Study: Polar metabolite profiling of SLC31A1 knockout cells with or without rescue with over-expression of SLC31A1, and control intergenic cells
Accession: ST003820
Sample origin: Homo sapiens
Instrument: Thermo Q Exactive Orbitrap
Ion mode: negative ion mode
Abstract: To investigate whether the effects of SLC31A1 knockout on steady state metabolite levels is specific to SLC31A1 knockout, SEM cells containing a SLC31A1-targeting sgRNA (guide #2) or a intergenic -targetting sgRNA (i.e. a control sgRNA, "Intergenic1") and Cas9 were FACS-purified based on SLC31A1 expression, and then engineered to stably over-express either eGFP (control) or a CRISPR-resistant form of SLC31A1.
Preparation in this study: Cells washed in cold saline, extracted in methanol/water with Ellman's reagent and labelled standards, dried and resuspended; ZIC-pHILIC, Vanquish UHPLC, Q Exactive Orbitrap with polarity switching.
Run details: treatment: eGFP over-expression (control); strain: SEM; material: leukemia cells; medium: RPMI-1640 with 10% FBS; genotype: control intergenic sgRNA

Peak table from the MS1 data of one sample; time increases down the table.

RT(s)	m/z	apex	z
561	124.011	2.9e5	-
561	259.057	2.8e5	-
563	123.009	5.3e5	-
563	194.013	4.2e5	-
563	96.985	3.8e5	-
563	149.009	3.6e5	-
563	199.025	3.3e5	-
563	316.961	3.0e5	-
563	418.001	2.8e5	-
564	251.986	4.3e5	-
564	330.961	3.3e5	-
564	519.980	4.3e5	1
564	312.950	4.1e5	-
564	164.000	3.1e5	-
564	139.015	2.6e5	-
566	271.004	2.1e6	-
566	249.022	1.1e6	-
566	257.078	3.9e5	-
566	121.041	6.4e5	-
566	203.020	5.5e5	-
566	459.091	4.2e5	-
566	100.934	3.5e5	-
566	297.972	3.2e5	-
566	201.052	3.1e5	-
566	79.957	2.8e5	-
566	111.020	2.7e5	-
566	313.969	2.7e5	-
568	76.970	3.2e6	-
568	113.036	2.4e6	-
568	95.980	2.0e6	-
568	114.020	1.6e6	-
568	96.977	1.3e6	-
568	222.043	9.7e5	-
568	409.099	8.6e5	-
568	379.978	8.0e5	-
568	125.007	6.7e5	-
568	236.988	5.9e5	-
568	344.976	4.1e5	-
568	197.977	3.7e5	-
568	471.106	2.8e5	-
568	603.084	2.7e5	-
569	302.100	5.8e5	-
569	187.025	1.3e6	-
569	303.036	5.1e5	-
569	153.028	4.8e5	-
570	231.062	1.9e6	-
571	314.965	9.8e5	1
571	278.043	6.7e5	-
571	245.030	5.6e5	-
571	186.004	5.2e5	-
571	314.052	2.8e5	-
571	265.019	2.7e5	-
572	144.067	6.3e5	-
572	99.045	2.8e5	-
574	261.073	1.5e6	1
574	287.982	1.3e6	-
574	170.046	6.5e5	-
574	366.988	5.4e5	1
574	193.035	3.8e5	-
574	94.977	2.7e5	-
574	290.945	2.7e5	-
576	172.958	2.3e6	-
576	458.903	1.2e6	-
576	243.062	9.2e5	-
576	154.947	7.0e5	-
576	460.901	6.4e5	-
576	277.943	6.3e5	-
576	198.954	5.3e5	-
576	197.978	4.1e5	-
576	270.889	3.5e5	-
576	154.996	2.7e5	-
576	242.961	2.6e5	-
577	273.883	1.3e6	1
577	350.861	7.6e5	1
577	274.881	5.2e5	-
577	258.921	3.1e5	-
577	195.906	3.1e6	-
577	192.911	1.1e6	-
577	148.994	4.6e5	-
577	117.929	4.4e5	-
579	116.929	3.8e6	-
579	175.025	6.2e5	-
579	232.925	2.9e5	-
580	403.942	5.2e5	1
580	426.955	4.2e5	1
580	494.891	2.5e6	1
580	625.950	2.0e6	1
580	196.903	9.0e5	-
580	563.986	5.7e5	-
580	375.998	5.4e5	-
580	444.966	4.3e5	1
580	327.908	4.3e5	-
580	390.982	4.2e5	1
580	332.976	3.2e5	-
580	196.910	2.8e5	-
582	562.056	7.8e5	1
582	185.987	1.8e6	-
582	177.040	7.0e5	-
582	279.036	4.4e5	-
582	422.004	3.5e5	1
584	257.982	2.1e6	1
584	535.028	8.9e5	1
584	263.041	7.7e5	1
584	396.970	7.2e5	-
584	138.986	5.9e5	-
584	791.941	4.0e5	1
584	309.019	3.1e5	-
584	220.046	3.0e5	-
584	154.004	2.9e5	-
584	204.051	2.8e5	-
585	245.971	3.2e6	-
585	233.030	2.3e6	-
585	247.046	1.9e6	1
585	160.025	1.6e6	-
585	78.959	1.4e6	-
585	321.046	1.1e6	1
585	146.037	8.2e5	-
585	119.035	6.8e5	-
585	246.042	5.7e5	-
585	295.917	5.2e5	-
585	272.041	5.1e5	-
585	227.961	5.0e5	-
585	219.051	4.8e5	-
585	246.971	4.5e5	-
585	197.996	4.2e5	-
585	165.960	3.8e5	-
585	77.029	3.5e5	-
585	103.999	3.4e5	-
585	236.031	2.6e5	-
586	294.994	3.9e5	-
587	183.971	3.2e6	-
587	201.981	8.5e5	-
587	108.042	5.9e5	-
587	323.062	4.6e5	-
587	100.934	4.3e5	-
587	172.061	4.0e5	-
587	202.036	3.5e5	-
587	172.025	3.4e5	-
587	331.093	3.2e5	-
587	250.093	2.7e5	-
588	189.040	1.9e6	-
588	174.032	1.4e6	-
588	273.966	1.1e6	-
588	229.959	6.7e5	-
588	185.969	5.2e5	-
588	259.046	5.2e5	-
588	305.051	5.0e5	-
588	184.971	3.7e5	-
588	383.084	3.6e5	-
588	159.041	3.6e5	-
590	299.908	6.2e5	-
590	306.065	5.9e5	-
590	276.053	4.5e5	-
590	262.057	3.8e5	-
590	131.083	3.8e5	-
590	309.046	3.0e5	-
590	226.049	2.7e5	-
591	397.115	8.9e5	1
591	401.102	3.0e5	-
592	148.050	3.3e6	1
592	146.040	3.2e6	-
592	280.036	3.1e6	1
592	146.041	2.7e6	-
592	154.027	2.6e6	-
592	351.094	1.3e6	1
592	290.052	1.2e6	-
592	146.039	1.2e6	-
592	286.919	1.2e6	-
592	175.038	1.1e6	-
592	146.093	9.9e5	-
592	659.232	6.8e5	1
592	159.030	6.2e5	-
592	138.002	6.0e5	-
592	174.102	5.2e5	-
592	184.002	5.1e5	-
592	681.214	4.8e5	-
592	228.051	4.3e5	-
592	349.019	3.5e5	-
592	186.026	3.3e5	-
592	878.309	3.3e5	-
592	864.278	3.0e5	-
593	695.245	1.1e6	1
593	365.125	4.9e5	-
593	78.959	3.7e6	-
593	146.052	3.3e6	-
593	156.030	2.5e6	-
593	146.051	2.1e6	-
593	152.012	1.9e6	-
593	147.043	1.8e6	-
593	112.040	1.6e6	-
593	220.032	1.3e6	-
593	95.962	1.1e6	-
593	114.056	9.1e5	-
593	145.998	8.9e5	-
593	277.085	8.1e5	-
593	427.125	6.7e5	1
593	337.094	6.4e5	-
593	288.918	5.7e5	-
593	146.056	5.7e5	-
593	213.017	5.1e5	-
593	148.053	4.9e5	-
593	228.064	4.1e5	-
593	123.993	4.1e5	-
593	204.004	3.8e5	-
593	842.296	3.6e5	-
593	317.112	3.6e5	-
593	534.160	3.6e5	1
593	184.025	2.9e5	-
593	578.031	2.9e5	-
595	122.985	3.0e6	-
595	174.049	1.9e6	-
595	88.040	1.5e6	-
595	146.054	1.0e6	-
595	200.056	7.0e5	-
595	167.035	6.2e5	-
595	548.192	6.1e5	-
595	316.084	4.8e5	-
595	146.065	4.1e5	-
595	107.066	3.7e5	-
595	98.974	3.1e5	-
595	514.138	2.7e5	-
596	218.067	3.7e6	1
596	246.062	9.3e5	-
596	200.069	4.1e5	-
596	334.047	3.9e5	-
596	174.088	3.3e5	-
596	131.035	3.2e5	-
596	305.080	3.0e5	1
596	146.000	2.9e5	-
598	134.046	2.6e6	-
598	186.041	5.5e5	-
598	192.051	4.7e5	-
599	343.091	3.7e5	-
600	686.122	2.4e6	1
600	335.043	1.8e6	1
600	481.040	9.3e5	2
600	334.059	9.1e5	-
600	300.049	8.8e5	1
600	98.025	7.1e5	-
600	102.020	5.4e5	-
600	869.186	4.9e5	-
600	130.087	4.2e5	-
600	231.062	3.8e5	-
600	162.041	3.7e5	-
600	339.959	3.5e5	-
600	381.543	3.2e5	-
600	282.993	2.7e5	-
601	308.062	4.4e5	-
601	154.996	4.0e5	-
601	232.046	3.8e5	-
601	202.036	3.6e5	-
601	267.072	3.2e5	-
601	503.105	2.8e5	-
601	112.015	2.8e5	-
601	454.572	2.6e5	-
603	250.057	2.3e6	-
603	277.056	2.2e6	1
603	362.054	1.3e6	-
603	108.004	1.0e6	-
603	272.041	8.3e5	1
603	396.970	7.7e5	-
603	430.998	5.3e5	1
603	335.062	4.7e5	-
603	394.992	4.5e5	-
603	361.058	4.2e5	-
603	354.073	4.1e5	-
603	261.025	3.7e5	-
603	160.061	3.4e5	-
603	175.018	3.3e5	-
603	226.083	2.8e5	-
604	525.038	1.6e6	-
604	275.041	4.1e5	-
604	307.065	1.3e6	-
604	251.024	6.0e5	-
604	153.992	4.8e5	-
604	171.030	4.2e5	-
604	197.057	4.2e5	-
604	197.996	4.1e5	-
604	412.064	3.2e5	-
604	190.036	3.0e5	-
606	602.981	1.8e6	1
606	675.070	1.8e6	1
606	306.057	1.2e6	-
606	378.970	8.6e5	-
606	197.979	5.9e5	-
606	503.016	5.3e5	-
606	503.024	4.9e5	-
606	683.056	3.9e5	1
606	334.126	3.7e5	-
606	278.052	3.2e5	-
606	447.991	3.1e5	-
606	526.040	3.1e5	-
606	322.980	3.0e5	-
606	304.047	2.7e5	-
607	343.020	2.1e6	1
607	248.984	6.9e5	-
607	697.052	2.9e5	1
607	272.930	2.7e5	-
608	363.034	2.8e6	1
608	566.979	2.3e6	1
608	271.931	1.1e6	1
608	172.010	1.0e6	-
608	348.909	6.6e5	1
608	371.019	5.9e5	-
608	346.056	4.8e5	-
608	192.988	4.6e5	-
608	126.020	4.1e5	-
608	446.034	4.0e5	-
608	212.963	3.8e5	-
608	274.980	3.3e5	-
608	178.884	3.1e5	-
608	352.057	2.9e5	-
608	144.030	2.9e5	-
608	200.986	2.9e5	-
608	435.078	2.7e5	-
609	274.057	4.7e5	-
609	398.019	1.4e6	-
609	326.961	5.9e5	-
609	268.937	5.4e5	-
609	212.020	4.0e5	-
609	791.941	3.8e5	-
609	256.046	2.9e5	-
609	215.020	2.9e5	-
609	401.990	2.6e5	-
610	448.005	2.8e5	-
611	466.002	4.3e5	1
612	195.906	2.7e6	1
612	192.911	8.4e5	-
612	337.106	5.6e5	-
612	274.881	4.8e5	-
612	329.902	4.1e5	-
612	205.035	4.1e5	-
612	371.064	4.0e5	-
612	197.996	3.7e5	-
612	496.887	3.6e5	-
612	487.101	3.6e5	-
612	319.040	2.8e5	-
612	181.025	2.7e5	-
613	346.008	5.3e5	1
614	273.883	1.2e6	-
614	350.861	7.1e5	1
614	196.903	6.5e5	-
614	199.991	5.3e5	-
614	127.999	4.4e5	-
614	141.019	3.7e5	-
614	270.889	2.9e5	-
614	153.990	2.9e5	-
614	216.854	2.8e5	-
615	429.058	7.5e5	1
615	755.076	5.1e5	-
615	222.062	4.9e5	-
615	268.030	4.6e5	-
615	217.035	4.3e5	-
617	302.534	1.4e6	-
617	251.004	1.0e6	-
617	320.080	4.9e5	1
617	277.959	2.9e5	-
617	138.986	2.6e5	-
618	495.893	9.2e5	-
618	323.029	3.4e5	-
619	628.058	1.2e6	1
619	790.938	1.0e6	-
619	364.070	9.0e5	-
619	328.981	8.5e5	1
619	246.955	8.2e5	-
619	303.053	7.2e5	-
619	117.929	6.1e5	-
619	260.934	5.8e5	-
619	197.977	5.3e5	-
619	127.999	5.2e5	-
619	186.038	4.7e5	-
619	220.046	4.7e5	-
619	277.928	4.6e5	-
619	792.935	2.9e5	-
620	172.958	1.9e6	-
620	96.977	1.2e6	-
620	613.141	8.9e5	1
620	346.047	5.8e5	-
620	303.036	5.0e5	-
620	248.041	4.2e5	-
620	184.955	4.2e5	-
620	294.831	3.4e5	-
620	103.040	3.2e5	-
620	219.015	2.9e5	-
621	268.916	8.7e5	1
621	564.964	3.4e5	1
622	101.024	2.8e6	-
622	347.043	2.2e6	1
622	365.053	1.5e6	1
622	295.885	6.0e5	-
622	382.080	3.6e5	-
622	197.996	3.5e5	-
622	389.986	3.3e5	-
622	391.983	2.7e5	-
623	468.959	3.6e5	-
624	458.903	1.1e6	1
624	361.018	1.0e6	1
624	273.942	6.0e5	-
624	198.954	5.1e5	-
624	168.991	4.9e5	-
